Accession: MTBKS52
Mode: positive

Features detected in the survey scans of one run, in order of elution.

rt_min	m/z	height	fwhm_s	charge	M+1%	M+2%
15.51	631.591	2.9e1	5	-	-	-
15.51	626.631	2.4e1	4	-	-	-
15.51	117.960	2.2e1	5	-	-	-
15.51	675.413	1.9e1	3	-	-	-
15.51	406.323	1.9e1	5	-	-	-
15.52	145.953	4.5e1	6	-	-	-
15.52	591.565	4.2e1	5	-	-	-
15.52	605.578	4.2e1	6	-	-	-
15.52	549.523	3.8e1	7	-	-	-
15.52	468.448	2.9e1	3	-	-	-
15.52	143.068	2.7e1	10	-	-	-
15.52	492.448	2.4e1	4	-	-	-
15.52	707.696	1.3e1	7	-	-	-
15.52	136.015	1.1e1	5	-	-	-
15.53	567.565	5.2e1	6	-	-	-
15.53	549.511	4.8e1	4	-	-	-
15.53	603.565	3.5e1	6	-	-	-
15.53	490.416	1.8e1	4	-	-	-
15.53	147.945	1.3e1	4	-	-	-
15.53	140.954	1.2e1	3	-	-	-
15.53	630.597	4.5e1	5	-	-	-
15.53	867.517	2.6e1	5	-	-	-
15.53	478.430	2.2e1	6	-	-	-
15.53	573.517	2.1e1	5	-	-	-
15.53	110.017	1.7e1	8	-	-	-
15.53	868.503	1.7e1	4	-	-	-
15.53	458.470	1.4e1	6	-	-	-
15.54	615.500	6.5e1	11	-	-	-
15.54	512.505	6.1e1	4	-	-	-
15.54	638.635	5.3e1	5	-	-	-
15.54	672.641	4.1e1	10	-	-	-
15.54	607.593	4.0e1	4	-	-	-
15.54	495.468	2.0e1	4	-	-	-
15.54	717.694	1.4e1	4	-	-	-
15.54	313.231	1.1e1	4	-	-	-
15.55	186.979	5.0e1	6	-	-	-
15.55	551.534	4.8e1	4	-	-	-
15.55	600.541	4.7e1	10	-	-	-
15.55	511.501	3.3e1	7	-	-	-
15.55	583.581	3.2e1	5	-	-	-
15.55	556.578	2.7e1	4	-	-	-
15.55	138.973	2.5e1	6	-	-	-
15.55	519.461	2.2e1	9	-	-	-
15.55	417.234	1.7e1	5	-	-	-
15.55	125.969	1.1e1	8	-	-	-
15.56	560.507	6.8e1	20	-	-	-
15.56	610.608	6.7e1	6	-	-	-
15.56	646.611	6.3e1	3	-	-	-
15.56	506.464	4.6e1	41	-	-	-
15.56	593.567	4.3e1	4	-	-	-
15.56	609.591	4.3e1	6	-	-	-
15.56	674.651	4.2e1	9	-	-	-
15.56	621.603	4.2e1	6	-	-	-
15.56	663.658	3.5e1	4	-	-	-
15.56	619.596	3.1e1	4	-	-	-
15.56	544.471	2.7e1	6	-	-	-
15.56	796.570	2.0e1	5	-	-	-
15.56	715.678	1.6e1	9	-	-	-
15.57	182.963	5.2e1	15	-	-	-
15.57	546.504	5.1e1	5	-	-	-
15.57	527.534	2.8e1	6	-	-	-
15.57	612.638	2.2e1	5	-	-	-
15.57	100.961	1.3e1	5	-	-	-
15.57	759.557	1.3e1	3	-	-	-
15.57	136.019	1.2e1	5	-	-	-
15.57	744.734	1.1e1	5	-	-	-
15.58	616.565	5.9e1	6	-	-	-
15.58	546.494	5.2e1	12	-	-	-
15.58	586.529	5.2e1	5	-	-	-
15.58	644.603	5.0e1	4	1	63	-
15.58	666.652	4.3e1	5	-	-	-
15.58	521.478	2.7e1	7	-	-	-
15.58	513.513	2.6e1	22	-	-	-
15.58	625.641	2.2e1	4	-	-	-
15.58	454.431	1.8e1	5	-	-	-
15.58	687.653	1.7e1	3	-	-	-
15.58	537.513	4.7e1	10	-	-	-
15.58	674.641	4.3e1	3	1	61	-
15.58	773.470	3.7e1	7	-	-	-
15.58	598.612	3.4e1	3	-	-	-
15.58	727.424	3.3e1	9	-	-	-
15.58	613.540	3.0e1	4	-	-	-
15.58	684.638	2.9e1	5	1	68	-
15.58	725.400	1.9e1	3	-	-	-
15.59	508.478	5.9e1	10	-	-	-
15.59	498.496	5.5e1	12	-	-	-
15.59	614.559	4.5e1	5	-	-	-
15.59	647.620	3.4e1	10	-	-	-
15.59	654.576	2.8e1	4	-	-	-
15.59	639.663	2.5e1	9	-	-	-
15.59	101.008	2.2e1	16	-	-	-
15.60	618.584	7.0e1	7	-	-	-
15.60	642.591	4.7e1	3	-	-	-
15.60	523.493	4.3e1	9	-	-	-
15.60	649.642	4.2e1	7	-	-	-
15.60	631.588	3.3e1	11	-	-	-
15.60	544.485	3.0e1	5	-	-	-
15.60	626.552	2.6e1	5	-	-	-
15.60	703.677	2.2e1	5	-	-	-
15.60	815.484	1.4e1	7	-	-	-
15.61	588.538	6.4e1	6	-	-	-
15.61	652.661	4.8e1	7	-	-	-
15.61	678.684	4.4e1	8	-	-	-
15.61	535.496	4.0e1	5	-	-	-
15.61	617.567	3.7e1	7	-	-	-
15.61	223.981	3.4e1	6	-	-	-
15.61	500.502	2.7e1	4	-	-	-
15.61	497.486	2.6e1	14	-	-	-
15.61	530.467	2.4e1	6	-	-	-
15.62	632.606	5.4e1	6	-	-	-
15.62	599.407	4.8e1	5	-	-	-
15.62	528.549	3.9e1	5	-	-	-
15.62	664.670	3.4e1	4	-	-	-
15.62	625.633	3.2e1	4	-	-	-
15.62	668.614	2.1e1	4	-	-	-
15.62	616.385	1.6e1	3	-	-	-
15.63	512.510	6.6e1	15	-	-	-
15.63	112.515	6.5e1	22	-	-	-
15.63	581.573	5.1e1	8	-	-	-
15.63	567.564	4.9e1	3	-	-	-
15.63	702.679	3.0e1	5	-	-	-
15.63	468.445	2.5e1	3	-	-	-
15.64	492.440	3.2e1	5	-	-	-
15.64	385.344	2.0e1	5	-	-	-
15.64	774.484	1.5e1	4	-	-	-
15.64	430.907	1.4e1	2	-	-	-
15.64	652.648	5.4e1	8	-	-	-
15.64	547.488	2.8e1	8	-	-	-
15.64	383.262	2.6e1	5	-	-	-
15.64	495.461	2.5e1	10	-	-	-
15.64	114.012	1.9e1	5	-	-	-
15.64	456.454	1.6e1	5	-	-	-
15.64	339.241	1.6e1	4	-	-	-
15.64	780.549	1.3e1	5	-	-	-
15.65	650.632	5.6e1	4	-	-	-
15.65	674.655	5.2e1	9	-	-	-
15.65	605.565	4.4e1	7	-	-	-
15.65	558.496	4.3e1	4	-	-	-
15.65	633.600	3.8e1	6	-	-	-
15.65	223.988	3.1e1	5	-	-	-
15.65	587.522	2.9e1	8	-	-	-
15.66	496.475	6.9e1	9	-	-	-
15.66	506.460	5.2e1	12	-	-	-
15.66	518.464	4.2e1	20	-	-	-
15.66	637.635	4.2e1	4	-	-	-
15.66	555.560	4.1e1	12	-	-	-
15.66	668.622	3.3e1	6	-	-	-
15.66	527.530	3.3e1	6	-	-	-
15.66	677.648	2.9e1	5	-	-	-
15.66	601.557	2.5e1	6	-	-	-
15.66	485.486	1.8e1	5	-	-	-
15.66	137.962	9.3e0	6	-	-	-
15.67	662.643	5.7e1	5	-	-	-
15.67	619.589	4.1e1	8	-	-	-
15.67	690.667	4.1e1	12	-	-	-
15.67	647.617	3.0e1	3	-	-	-
15.67	478.446	2.1e1	10	-	-	-
15.67	516.459	1.9e1	3	-	-	-
15.68	614.565	5.9e1	5	-	-	-
15.68	482.458	4.0e1	6	-	-	-
15.68	146.977	3.5e1	5	-	-	-
15.68	561.517	3.0e1	8	-	-	-
15.68	653.681	2.7e1	5	-	-	-
15.69	539.524	5.4e1	17	-	-	-
15.69	675.653	2.7e1	3	-	-	-
15.69	789.658	1.3e1	5	-	-	-
15.69	567.553	5.6e1	4	-	-	-
15.69	494.461	4.4e1	5	-	-	-
15.69	672.632	4.1e1	4	-	-	-
15.69	535.508	3.3e1	5	-	-	-
15.69	611.626	2.6e1	6	-	-	-
15.69	744.767	1.2e1	4	-	-	-
15.70	508.476	6.6e1	18	-	-	-
15.70	339.344	5.9e1	9	-	-	-
15.70	607.580	5.5e1	11	-	-	-
15.70	628.575	5.0e1	6	-	-	-
15.70	676.659	4.9e1	9	-	-	-
15.70	666.667	4.6e1	4	-	-	-
15.70	621.606	4.4e1	8	-	-	-
15.70	642.585	4.2e1	6	-	-	-
15.70	629.567	3.1e1	7	-	-	-
15.70	670.617	3.0e1	4	-	-	-
15.70	502.423	1.7e1	5	-	-	-
15.70	101.960	1.5e1	6	-	-	-
15.70	136.018	1.2e1	4	-	-	-
15.71	593.582	5.0e1	6	-	-	-
15.71	145.954	4.9e1	16	-	-	-
15.71	484.478	4.7e1	4	-	-	-
15.71	103.954	2.4e1	19	-	-	-
15.71	186.145	1.4e1	4	-	-	-
15.72	520.479	5.8e1	16	-	-	-
15.72	569.575	5.2e1	17	-	-	-
15.72	572.511	4.6e1	11	-	-	-
15.72	584.599	4.2e1	5	-	-	-
15.72	649.647	3.6e1	7	-	-	-
15.72	523.504	3.4e1	4	-	-	-
15.72	408.337	1.9e1	5	-	-	-
15.73	565.548	5.7e1	4	-	-	-
15.73	600.538	5.4e1	6	-	-	-
15.73	532.481	5.3e1	6	-	-	-
